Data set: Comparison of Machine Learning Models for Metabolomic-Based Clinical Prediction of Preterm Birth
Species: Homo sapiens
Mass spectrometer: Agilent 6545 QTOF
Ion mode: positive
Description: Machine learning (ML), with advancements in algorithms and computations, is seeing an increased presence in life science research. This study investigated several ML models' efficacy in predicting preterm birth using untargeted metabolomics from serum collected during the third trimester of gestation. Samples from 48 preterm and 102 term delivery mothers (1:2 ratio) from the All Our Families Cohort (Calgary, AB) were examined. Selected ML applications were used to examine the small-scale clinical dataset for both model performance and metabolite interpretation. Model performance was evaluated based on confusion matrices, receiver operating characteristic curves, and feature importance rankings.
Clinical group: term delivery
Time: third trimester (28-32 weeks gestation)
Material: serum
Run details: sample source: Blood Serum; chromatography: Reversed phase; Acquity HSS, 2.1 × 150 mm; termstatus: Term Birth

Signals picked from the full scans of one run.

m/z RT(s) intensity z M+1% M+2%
144.102 229 1.4e3 - - -
125.107 229 1.1e3 - - -
259.115 229 4.6e2 - - -
178.083 229 2.7e3 - - -
205.083 229 1.6e3 - - -
102.091 229 1.0e3 - - -
174.057 229 8.3e2 - - -
464.235 229 7.4e2 2 49 -
139.075 229 4.8e2 - - -
156.101 229 4.2e2 - - -
197.078 230 2.0e3 - - -
158.153 230 9.8e2 - - -
295.129 230 9.7e2 - - -
315.148 230 9.0e2 3 69 -
243.119 230 2.3e3 - - -
197.128 230 9.4e2 - - -
122.054 230 7.8e2 - - -
123.091 230 5.8e2 - - -
291.131 230 5.4e2 - - -
283.114 230 4.6e2 - - -
182.034 231 1.2e3 - - -
160.052 231 8.1e2 - - -
169.133 231 7.4e2 - - -
240.120 231 6.7e2 - - -
184.097 231 6.1e2 - - -
361.172 231 5.7e2 - - -
177.051 231 4.3e2 - - -
184.032 231 4.2e2 - - -
97.065 231 4.1e2 - - -
246.169 231 2.5e3 1 18 -
188.070 231 2.1e3 1 23 -
483.256 231 8.8e2 1 37 -
505.300 231 8.1e2 - - -
111.080 231 8.1e2 - - -
294.132 231 1.9e3 - - -
290.159 231 5.3e2 - - -
215.089 232 9.7e2 - - -
295.078 232 6.2e2 - - -
243.083 232 4.5e2 - - -
299.145 232 7.4e2 - - -
180.100 233 1.0e3 - - -
307.127 233 5.4e2 - - -
153.090 233 4.0e2 - - -
224.163 233 7.4e2 - - -
171.065 234 1.4e3 - - -
66.004 234 5.1e2 - - -
256.024 234 4.7e2 - - -
242.175 234 2.0e3 - - -
138.091 234 1.8e3 - - -
191.044 234 4.8e2 - - -
194.078 234 4.1e2 - - -
181.083 234 2.6e3 - - -
134.546 234 5.8e2 - - -
104.536 234 5.8e2 - - -
151.073 234 4.8e2 - - -
309.181 234 4.1e2 - - -
250.084 235 6.8e2 - - -
240.158 235 5.1e2 - - -
233.125 235 1.7e3 - - -
208.094 235 1.4e3 - - -
330.177 235 8.9e2 - - -
258.205 235 5.3e2 - - -
374.203 236 1.6e3 1 27 -
125.107 236 1.0e3 - - -
88.039 236 7.0e2 - - -
125.541 236 6.0e2 - - -
213.072 236 5.3e2 - - -
179.127 236 4.7e2 - - -
101.059 236 4.6e2 - - -
147.041 236 1.7e3 - - -
191.029 236 8.8e2 - - -
144.102 236 2.2e3 - - -
289.124 236 1.7e3 - - -
295.131 236 1.0e3 - - -
445.229 236 8.7e2 1 34 -
338.192 236 6.4e2 - - -
225.159 237 2.3e3 1 14 -
123.080 237 2.0e3 - - -
194.117 237 9.3e2 - - -
521.295 237 4.8e2 - - -
182.115 237 4.4e2 - - -
146.057 237 4.3e2 - - -
178.083 237 1.2e3 - - -
247.078 237 1.2e3 - - -
344.226 237 8.4e2 - - -
80.507 237 4.6e2 - - -
88.932 237 4.5e2 - - -
121.535 237 4.1e2 - - -
327.200 237 4.0e2 - - -
101.020 237 1.5e3 - - -
105.033 237 9.0e2 - - -
255.169 237 6.9e2 - - -
206.012 237 6.5e2 - - -
409.202 237 4.2e2 - - -
263.073 238 2.7e3 - - -
176.068 238 1.3e3 - - -
170.081 238 1.0e3 - - -
256.116 238 7.2e2 - - -
320.124 238 6.8e2 - - -
303.131 238 4.8e2 - - -
